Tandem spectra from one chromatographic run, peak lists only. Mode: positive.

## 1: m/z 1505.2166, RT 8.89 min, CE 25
strong (>30%): 184.0735
medium (5-30%): 753.6136 752.6075
weak (<5%): 86.0971

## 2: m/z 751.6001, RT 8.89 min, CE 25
strong (>30%): 184.0735

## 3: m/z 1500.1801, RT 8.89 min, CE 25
strong (>30%): 184.0735
medium (5-30%): 185.0770
weak (<5%): 86.0971 753.6134

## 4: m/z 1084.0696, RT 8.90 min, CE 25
strong (>30%): 553.5300

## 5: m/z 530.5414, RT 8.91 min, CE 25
strong (>30%): 270.3063
medium (5-30%): 288.3168 258.3065 512.5305

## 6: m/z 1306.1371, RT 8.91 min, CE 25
strong (>30%): 775.5955 146.9819 592.5298 716.5220
medium (5-30%): 86.0971 570.5479

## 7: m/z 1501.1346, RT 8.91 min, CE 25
strong (>30%): 184.0735
medium (5-30%): 185.0770 753.6133 754.6171
weak (<5%): 86.0971

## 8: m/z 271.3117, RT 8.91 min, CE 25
strong (>30%): 271.3126
weak (<5%): 82.0658

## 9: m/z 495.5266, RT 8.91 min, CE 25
strong (>30%): 271.3125
medium (5-30%): 495.5266

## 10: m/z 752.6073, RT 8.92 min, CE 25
strong (>30%): 184.0735
weak (<5%): 86.0971

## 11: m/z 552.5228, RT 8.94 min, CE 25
strong (>30%): 552.5237
weak (<5%): 230.2671 164.1549 468.2834 138.1324 346.3680 531.2101

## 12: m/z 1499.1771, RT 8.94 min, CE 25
strong (>30%): 184.0735
medium (5-30%): 746.5693 753.6136 86.0971
weak (<5%): 1499.1805

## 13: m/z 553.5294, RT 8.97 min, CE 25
strong (>30%): 553.5298
weak (<5%): 97.4847

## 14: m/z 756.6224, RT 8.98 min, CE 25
strong (>30%): 184.0735 185.0770
medium (5-30%): 186.0779 86.0971
weak (<5%): 756.6266

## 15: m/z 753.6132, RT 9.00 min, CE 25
strong (>30%): 184.0734

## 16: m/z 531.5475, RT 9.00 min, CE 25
strong (>30%): 271.3126
medium (5-30%): 289.3221 259.3127 513.5373

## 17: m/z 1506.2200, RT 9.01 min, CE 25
strong (>30%): 184.0735
medium (5-30%): 753.6138
weak (<5%): 86.0971

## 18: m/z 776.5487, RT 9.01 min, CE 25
strong (>30%): 146.9819 593.5329 717.5250
medium (5-30%): 86.0971 571.5509 592.5292 591.5347 147.9853
weak (<5%): 184.0737 716.5221

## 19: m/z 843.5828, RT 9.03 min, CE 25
strong (>30%): 775.5955 146.9819 592.5295 716.5219
medium (5-30%): 86.0972 570.5479 184.0733

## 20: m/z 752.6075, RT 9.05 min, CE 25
strong (>30%): 184.0734

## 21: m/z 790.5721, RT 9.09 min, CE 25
strong (>30%): 731.4990 607.5064 146.9786 790.5723
medium (5-30%): 86.0947 184.0699 585.5233 86.1006 85.0994 146.9916

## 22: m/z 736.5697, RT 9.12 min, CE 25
strong (>30%): 736.5700
weak (<5%): 184.0736 359.2576 184.1468 185.0774 378.2781 184.1289 556.5089

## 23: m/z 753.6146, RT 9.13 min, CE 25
strong (>30%): 184.0735

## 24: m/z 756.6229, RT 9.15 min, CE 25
strong (>30%): 184.0735
medium (5-30%): 185.0770 186.0779 86.0971 146.9820 697.4659
weak (<5%): 162.9559 573.4840

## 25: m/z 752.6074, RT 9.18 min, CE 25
strong (>30%): 184.0735
weak (<5%): 86.0971

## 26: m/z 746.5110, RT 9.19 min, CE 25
strong (>30%): 184.0734
medium (5-30%): 703.4670 164.0083
weak (<5%): 120.9664 605.4905

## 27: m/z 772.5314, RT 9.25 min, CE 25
strong (>30%): 184.0735
weak (<5%): 86.0971

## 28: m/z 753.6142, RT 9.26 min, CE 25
strong (>30%): 184.0735

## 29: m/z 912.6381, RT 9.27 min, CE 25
strong (>30%): 912.6387
weak (<5%): 184.0734 228.1647 750.5797

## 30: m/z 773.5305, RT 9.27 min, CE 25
strong (>30%): 184.0736
medium (5-30%): 185.0771 164.0085 730.4860
weak (<5%): 120.9665 86.0971

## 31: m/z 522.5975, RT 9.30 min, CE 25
strong (>30%): 522.5978
weak (<5%): 97.4799 130.6514

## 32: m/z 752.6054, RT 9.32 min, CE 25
strong (>30%): 184.0735
medium (5-30%): 388.2930 389.2957 164.0083 362.2769
weak (<5%): 387.2893

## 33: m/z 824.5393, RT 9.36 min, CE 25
strong (>30%): 756.5510 146.9818 697.4780 573.4855 184.0734
medium (5-30%): 86.0971 551.5043 84.0613

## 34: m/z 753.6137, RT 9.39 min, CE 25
strong (>30%): 184.0734
weak (<5%): 86.0971

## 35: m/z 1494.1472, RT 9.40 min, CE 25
strong (>30%): 184.0735
medium (5-30%): 734.5695 760.5853
weak (<5%): 86.0971

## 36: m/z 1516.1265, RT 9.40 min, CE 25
strong (>30%): 146.9819 782.5674 756.5514 599.5018 86.0971 573.4856 723.4941 697.4780
medium (5-30%): 184.0735 551.5038

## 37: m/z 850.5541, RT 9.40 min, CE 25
strong (>30%): 782.5674 146.9819 599.5014 723.4937
medium (5-30%): 86.0971 577.5191 86.9521
weak (<5%): 184.0733

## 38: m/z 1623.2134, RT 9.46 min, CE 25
strong (>30%): 184.0735
medium (5-30%): 86.0971
weak (<5%): 185.0768

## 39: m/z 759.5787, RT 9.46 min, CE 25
strong (>30%): 184.0735
medium (5-30%): 86.0971

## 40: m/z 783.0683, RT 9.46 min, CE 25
strong (>30%): 146.9819 599.5015
medium (5-30%): 86.0971 600.5046 723.4937 577.5195 724.4971 184.0734 578.5237

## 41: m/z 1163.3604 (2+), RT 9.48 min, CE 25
strong (>30%): 782.5676 146.9819 783.5698 599.5018 723.4932 86.0971 600.5049 724.4971
medium (5-30%): 784.5746 577.5192

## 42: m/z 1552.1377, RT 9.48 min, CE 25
strong (>30%): 184.0735
medium (5-30%): 760.5853
weak (<5%): 86.0971

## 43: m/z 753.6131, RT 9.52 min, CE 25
strong (>30%): 184.0735
weak (<5%): 612.5433 86.0971

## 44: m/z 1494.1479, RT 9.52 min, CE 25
strong (>30%): 184.0735
medium (5-30%): 734.5697 760.5851
weak (<5%): 86.0971

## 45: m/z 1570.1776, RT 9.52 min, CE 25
strong (>30%): 184.0735
medium (5-30%): 146.9819 86.0971 810.5965 783.5702 760.5854 809.5869 782.5674
weak (<5%): 1570.1757 808.5831

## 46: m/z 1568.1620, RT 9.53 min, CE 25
strong (>30%): 146.9819 782.5674 808.5826 625.5168 86.0971 599.5014 723.4935 749.5092
medium (5-30%): 577.5200 184.0735

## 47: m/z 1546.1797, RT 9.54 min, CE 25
strong (>30%): 184.0735
medium (5-30%): 786.6007 760.5851 86.0971

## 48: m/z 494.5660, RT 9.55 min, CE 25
strong (>30%): 494.5664
weak (<5%): 97.4839 123.6442

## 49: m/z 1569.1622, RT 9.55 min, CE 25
strong (>30%): 146.9819 782.5671 86.0971 808.5822 783.5708 809.5864
medium (5-30%): 625.5173 599.5018 626.5206 723.4935

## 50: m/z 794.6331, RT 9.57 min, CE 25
strong (>30%): 184.0735
weak (<5%): 86.0971

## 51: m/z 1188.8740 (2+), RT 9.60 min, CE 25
strong (>30%): 146.9820 808.5832 625.5178 809.5862 782.5676 86.0972 749.5099
medium (5-30%): 599.5012 783.5698 626.5218

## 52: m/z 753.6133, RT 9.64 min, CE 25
strong (>30%): 184.0736

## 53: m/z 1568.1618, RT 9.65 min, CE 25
strong (>30%): 146.9819 782.5674 808.5826 625.5174 86.0971 599.5016 749.5094 723.4942
medium (5-30%): 577.5190 603.5361

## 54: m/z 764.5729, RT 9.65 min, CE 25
strong (>30%): 102.1283 184.0735
medium (5-30%): 186.0780 185.0772 387.2896
weak (<5%): 187.0816

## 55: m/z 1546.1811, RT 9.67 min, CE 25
strong (>30%): 184.0735
medium (5-30%): 760.5854 786.6008 86.0971

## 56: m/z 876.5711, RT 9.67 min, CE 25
strong (>30%): 808.5833 625.5173 146.9819 749.5097
medium (5-30%): 86.0971 603.5353

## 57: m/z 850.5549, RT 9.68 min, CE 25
strong (>30%): 782.5674 146.9819 184.0735 599.5010 723.4932
medium (5-30%): 86.0971 577.5210 86.9521

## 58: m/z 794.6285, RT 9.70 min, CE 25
strong (>30%): 184.0735
weak (<5%): 86.0971

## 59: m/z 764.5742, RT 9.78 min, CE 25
strong (>30%): 102.1282
medium (5-30%): 184.0734

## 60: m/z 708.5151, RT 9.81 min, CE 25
strong (>30%): 551.3287 607.3912 495.2660 663.4540
medium (5-30%): 439.2031 184.0733

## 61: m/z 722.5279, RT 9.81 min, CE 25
strong (>30%): 607.3914 551.3288 495.2661 663.4540
medium (5-30%): 439.2043
weak (<5%): 184.0732

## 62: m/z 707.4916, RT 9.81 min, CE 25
strong (>30%): 184.0735
medium (5-30%): 495.2653 185.0770 607.3912 551.3294 663.4559 552.3313 608.3957 496.2715 664.4549

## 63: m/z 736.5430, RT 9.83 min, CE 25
strong (>30%): 184.0734
medium (5-30%): 607.3912 551.3286 185.0770 495.2657 663.4542 186.0778
weak (<5%): 86.0971

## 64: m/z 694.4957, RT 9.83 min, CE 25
strong (>30%): 551.3290 495.2662 607.3915 663.4540
medium (5-30%): 439.2030

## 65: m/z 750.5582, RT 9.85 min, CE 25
strong (>30%): 88.1127

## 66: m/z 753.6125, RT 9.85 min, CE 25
strong (>30%): 184.0735
medium (5-30%): 88.1127
weak (<5%): 86.0971

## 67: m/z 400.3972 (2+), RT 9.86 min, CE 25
strong (>30%): 400.3976
weak (<5%): 522.5989 278.1973 85.0767 97.4821 100.1014 547.5056 123.0923 194.1293 100.0949

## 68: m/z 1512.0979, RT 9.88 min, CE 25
strong (>30%): 603.5352 627.5340 164.0084 767.5391
medium (5-30%): 341.3049 768.5435 766.5348 120.9664 184.0734 626.5215

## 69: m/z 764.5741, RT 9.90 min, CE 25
strong (>30%): 102.1282

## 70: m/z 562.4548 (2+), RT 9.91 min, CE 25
strong (>30%): 160.0427 789.8037 482.9369 217.0639
medium (5-30%): 474.4247 964.8694 395.4057 483.4382 220.0427 790.8055

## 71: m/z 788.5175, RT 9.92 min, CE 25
strong (>30%): 184.0734
medium (5-30%): 185.0769 186.0778
weak (<5%): 86.0971

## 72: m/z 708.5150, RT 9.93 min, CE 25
strong (>30%): 551.3285 607.3915 495.2660 663.4525
medium (5-30%): 184.0736 439.2021 185.0772 495.1943

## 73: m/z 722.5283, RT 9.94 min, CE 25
strong (>30%): 607.3912 551.3287 184.0734 663.4545 495.2669 185.0764
medium (5-30%): 186.0788 187.0798 154.8710 238.2185

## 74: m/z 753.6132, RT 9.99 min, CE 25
strong (>30%): 184.0735
weak (<5%): 86.0971

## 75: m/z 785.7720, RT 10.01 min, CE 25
strong (>30%): 184.0735 785.7719
medium (5-30%): 221.1397 123.0919 522.5975
weak (<5%): 86.0972

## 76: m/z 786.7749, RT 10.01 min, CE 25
strong (>30%): 184.0735
weak (<5%): 86.0971

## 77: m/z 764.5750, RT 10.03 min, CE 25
strong (>30%): 102.1283
medium (5-30%): 500.3950
weak (<5%): 184.0734

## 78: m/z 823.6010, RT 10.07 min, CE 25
strong (>30%): 184.0735
medium (5-30%): 146.9818 185.0771 640.5364 86.0971 764.5279

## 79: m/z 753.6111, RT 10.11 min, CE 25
strong (>30%): 184.0734 753.6050
weak (<5%): 390.3101

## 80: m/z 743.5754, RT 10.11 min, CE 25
strong (>30%): 684.5021 146.9819 743.5758 538.5275 86.0960
medium (5-30%): 85.1008 560.5101 184.0736 683.4976 76.0550

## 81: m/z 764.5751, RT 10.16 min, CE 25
strong (>30%): 102.1283
medium (5-30%): 184.0735

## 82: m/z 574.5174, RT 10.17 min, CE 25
strong (>30%): 574.5176
weak (<5%): 535.8123 166.0383 185.0255

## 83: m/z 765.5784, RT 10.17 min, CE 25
strong (>30%): 102.1283
medium (5-30%): 103.1315
weak (<5%): 184.0730

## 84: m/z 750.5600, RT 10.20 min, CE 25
strong (>30%): 88.1127 184.0735
medium (5-30%): 185.0771 186.0777

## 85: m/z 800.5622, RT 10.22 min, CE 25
strong (>30%): 184.0735

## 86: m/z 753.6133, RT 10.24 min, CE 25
strong (>30%): 184.0734
medium (5-30%): 362.2773 361.2742
weak (<5%): 86.0970

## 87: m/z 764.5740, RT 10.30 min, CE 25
strong (>30%): 102.1282
medium (5-30%): 184.0736

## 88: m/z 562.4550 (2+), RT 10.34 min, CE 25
strong (>30%): 160.0428 789.8031 482.9371
medium (5-30%): 964.8659 217.0643 483.4388 965.8685 395.4058 562.4515 790.8036

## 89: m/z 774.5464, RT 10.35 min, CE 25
strong (>30%): 184.0734
medium (5-30%): 185.0770 731.4986
weak (<5%): 86.0971

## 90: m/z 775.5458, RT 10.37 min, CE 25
strong (>30%): 184.0735
medium (5-30%): 185.0770 732.5023 164.0083 634.5257 120.9664
weak (<5%): 86.0971

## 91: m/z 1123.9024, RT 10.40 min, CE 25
strong (>30%): 1123.9030 1045.9231 1079.9125
medium (5-30%): 815.7822 225.1709 715.7184 789.8029 565.6403 223.1553 964.8671

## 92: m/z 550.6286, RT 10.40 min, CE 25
strong (>30%): 550.6288
weak (<5%): 137.6600 495.2677

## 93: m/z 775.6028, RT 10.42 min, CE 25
strong (>30%): 184.0735
medium (5-30%): 185.0771 732.5024 164.0084 120.9665 634.5251 86.0971
weak (<5%): 186.0777 146.9817

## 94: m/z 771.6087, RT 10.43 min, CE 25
strong (>30%): 184.0734
medium (5-30%): 630.5535 185.0770 86.0971
weak (<5%): 771.6050

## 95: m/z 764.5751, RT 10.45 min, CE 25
strong (>30%): 102.1283 184.0735
medium (5-30%): 185.0772

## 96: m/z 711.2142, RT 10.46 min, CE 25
strong (>30%): 580.2079 258.8593 667.7201 174.1207

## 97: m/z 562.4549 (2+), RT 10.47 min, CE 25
strong (>30%): 160.0428 482.9376 789.8033
medium (5-30%): 964.8647 217.0642 483.4389 167.0552 562.4517 475.0027 91.0583

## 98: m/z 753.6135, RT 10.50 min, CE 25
strong (>30%): 184.0735
medium (5-30%): 362.2771 361.2734 392.2921 393.2964
weak (<5%): 81.0706 95.0862 119.0860

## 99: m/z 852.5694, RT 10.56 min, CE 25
strong (>30%): 784.5827 146.9819 184.0735 601.5172 725.5092 86.0972
medium (5-30%): 579.5340 162.9562 793.5061
weak (<5%): 735.5219

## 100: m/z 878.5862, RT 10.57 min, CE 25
strong (>30%): 810.5982 146.9819 627.5322 751.5245
medium (5-30%): 86.0971 605.5507 90.0668

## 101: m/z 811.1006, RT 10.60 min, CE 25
strong (>30%): 146.9819 184.0735 86.0971
medium (5-30%): 628.5362 627.5329 752.5291 751.5256 605.5510 606.5543

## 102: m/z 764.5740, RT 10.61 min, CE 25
strong (>30%): 184.0735
medium (5-30%): 185.0770 186.0779 102.1283

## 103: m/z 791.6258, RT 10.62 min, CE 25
strong (>30%): 184.0735 185.0770
medium (5-30%): 186.0779 791.6254 86.0971

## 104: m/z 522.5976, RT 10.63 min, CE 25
strong (>30%): 522.5978
weak (<5%): 270.3153

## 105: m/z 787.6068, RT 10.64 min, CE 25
strong (>30%): 184.0735
weak (<5%): 185.0771

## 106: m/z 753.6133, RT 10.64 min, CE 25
strong (>30%): 184.0735
weak (<5%): 362.2762 86.0971

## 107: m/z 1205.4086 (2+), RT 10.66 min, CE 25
strong (>30%): 146.9819 810.5983 811.6021 627.5327 751.5242 86.0971 628.5356 752.5281
medium (5-30%): 605.5516 812.6058

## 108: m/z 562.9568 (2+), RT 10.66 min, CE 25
strong (>30%): 160.0428
medium (5-30%): 217.0643 965.8707 789.8049 482.9369 790.8066 483.4411 562.9571 964.8638 220.0429

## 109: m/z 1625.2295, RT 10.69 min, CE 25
strong (>30%): 146.9819 86.0971 810.5975 811.6019 837.6175 836.6155 627.5329
medium (5-30%): 751.5236 653.5479 628.5378

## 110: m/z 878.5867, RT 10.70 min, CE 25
strong (>30%): 810.5983 146.9819 627.5324 751.5250
medium (5-30%): 86.0971 605.5503 90.0667
weak (<5%): 184.0733

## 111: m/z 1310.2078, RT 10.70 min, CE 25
strong (>30%): 184.0735
medium (5-30%): 788.6166

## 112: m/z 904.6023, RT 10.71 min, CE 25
strong (>30%): 836.6148 146.9819 653.5490 777.5407
medium (5-30%): 86.0972 631.5643 92.9569

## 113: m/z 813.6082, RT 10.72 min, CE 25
strong (>30%): 184.0735
medium (5-30%): 146.9819 813.6077 185.0771 86.0970 630.5423 754.5351 148.9863
weak (<5%): 629.5385 608.5597

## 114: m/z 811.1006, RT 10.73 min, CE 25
strong (>30%): 146.9819 628.5361 86.0971
medium (5-30%): 184.0735 627.5331 752.5287 751.5251 605.5508 606.5543

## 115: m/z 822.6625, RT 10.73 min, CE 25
strong (>30%): 184.0735
medium (5-30%): 681.5822 86.0971

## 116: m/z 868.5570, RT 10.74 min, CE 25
strong (>30%): 810.5986 146.9820 627.5326 751.5251
medium (5-30%): 86.0971 605.5518 90.0665

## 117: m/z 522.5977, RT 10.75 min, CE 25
strong (>30%): 522.5978
weak (<5%): 522.4327 522.7610 522.4678

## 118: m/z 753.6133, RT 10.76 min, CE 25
strong (>30%): 184.0735

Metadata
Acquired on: Thermo Q Exactive Orbitrap
Method: positive ion mode
Run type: pooled QC
This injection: chromatography: Reversed phase; ACQUITY UPLC CSH C18 (150 x 2.1mm,1.7um); sample source: Renal cancer cells (RCC4) Factor Value[Ion; material: Renal cancer cells (RCC4)
Dataset: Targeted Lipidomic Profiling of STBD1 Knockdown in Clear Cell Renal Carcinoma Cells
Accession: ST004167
